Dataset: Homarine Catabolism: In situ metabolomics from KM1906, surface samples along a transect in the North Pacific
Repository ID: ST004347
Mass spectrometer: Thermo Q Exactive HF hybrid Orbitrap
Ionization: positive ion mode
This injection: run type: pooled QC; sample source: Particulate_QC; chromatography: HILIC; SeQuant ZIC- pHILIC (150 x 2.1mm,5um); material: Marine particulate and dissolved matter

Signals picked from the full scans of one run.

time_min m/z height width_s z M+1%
20.24 142.002 8.4e4 7 - -
20.27 130.086 3.3e4 11 - -
20.27 171.102 3.1e4 12 - -
20.29 227.270 4.4e4 53 - -
20.29 257.933 3.9e4 54 - -
20.29 172.152 3.6e4 10 - -
20.29 203.007 3.1e4 15 - -
20.29 85.051 3.0e4 26 - -
20.30 96.056 3.7e4 31 - -
20.30 141.091 3.3e4 10 - -
20.30 113.060 3.2e4 19 - -
20.33 73.532 1.1e5 55 - -
20.33 77.039 6.0e4 14 - -
20.33 271.274 3.2e4 25 - -
20.35 142.002 1.1e5 33 - -
20.35 218.003 3.8e4 87 - -
20.35 497.919 3.1e4 58 - -
20.38 202.180 4.3e4 14 - -
20.38 115.956 3.7e4 14 - -
20.41 183.034 3.5e4 30 - -
20.41 174.993 3.1e4 41 - -
20.42 140.021 1.8e5 51 - -
20.42 160.181 3.9e4 12 - -
20.44 159.016 1.5e5 260 - -
20.44 105.045 3.8e4 24 - -
20.44 261.006 3.6e4 18 - -
20.44 91.030 3.1e4 49 - -
20.45 142.048 5.0e4 31 - -
20.45 229.199 3.8e4 59 - -
20.45 343.154 3.5e4 44 - -
20.45 290.269 3.2e4 8 - -
20.47 271.274 3.4e4 15 - -
20.47 144.031 3.1e4 19 - -
20.48 89.060 3.1e4 14 - -
20.51 543.942 3.1e4 17 - -
20.54 181.048 4.4e4 5 - -
20.56 104.050 3.1e4 13 - -
20.57 370.991 3.2e4 14 - -
20.61 397.972 4.1e4 12 - -
20.61 500.949 3.5e4 72 - -
20.64 101.071 3.8e4 65 - -
20.64 199.053 3.6e4 11 - -
20.64 111.117 3.5e4 20 - -
20.67 167.013 4.0e4 29 - -
20.70 83.018 7.0e4 80 - -
20.70 118.089 3.3e4 9 - -
20.70 289.984 3.2e4 23 - -
20.73 77.039 6.9e4 15 - -
20.73 69.045 4.4e4 56 - -
20.73 144.031 3.9e4 11 - -
20.73 316.000 3.6e4 10 - -
20.73 211.097 3.4e4 47 - -
20.74 94.547 2.4e5 24 - -
20.74 392.288 3.5e4 18 - -
20.77 324.077 4.1e4 36 - -
20.77 271.274 3.4e4 36 - -
20.77 241.155 3.2e4 18 - -
20.79 126.035 4.0e4 34 - -
20.79 242.996 3.7e4 36 - -
20.79 133.967 3.2e4 25 - -
20.79 183.034 3.1e4 14 - -
20.80 87.092 4.5e4 18 - -
20.80 339.264 3.9e4 32 - -
20.82 175.990 4.4e4 5 - -
20.82 397.972 3.1e4 9 - -
20.83 137.984 7.9e4 50 - -
20.85 183.078 3.9e4 32 - -
20.85 97.077 3.5e4 23 - -
20.85 470.938 3.5e4 8 - -
20.88 454.961 3.9e4 19 - -
20.88 438.999 3.2e4 8 - -
20.89 416.979 3.7e4 17 - -
20.89 398.968 3.2e4 4 - -
20.91 145.028 3.5e4 7 - -
20.91 104.050 3.2e4 13 - -
20.91 155.107 3.2e4 28 - -
20.95 227.265 4.4e4 15 - -
20.95 544.938 3.3e4 7 - -
20.95 183.036 3.2e4 9 - -
20.97 112.062 1.5e5 11 - -
20.97 70.066 8.0e4 24 - -
20.97 83.039 3.6e4 49 - -
20.97 153.091 3.6e4 6 - -
20.97 159.022 3.3e4 12 - -
20.97 81.521 3.0e4 5 - -
20.98 77.039 7.1e4 15 - -
20.98 130.086 3.2e4 15 - -
20.98 102.536 3.1e4 9 - -
21.00 144.031 3.4e4 12 - -
21.00 243.017 3.2e4 13 - -
21.01 74.061 9.6e4 37 - -
21.01 241.999 3.5e4 24 - -
21.01 327.001 3.4e4 8 - -
21.01 89.060 3.1e4 15 - -
21.03 96.056 4.0e4 23 - -
21.03 87.056 3.3e4 14 - -
21.03 202.997 3.0e4 12 - -
21.04 142.996 4.3e4 66 - -
21.04 144.138 4.0e4 15 - -
21.07 105.034 4.2e4 101 - -
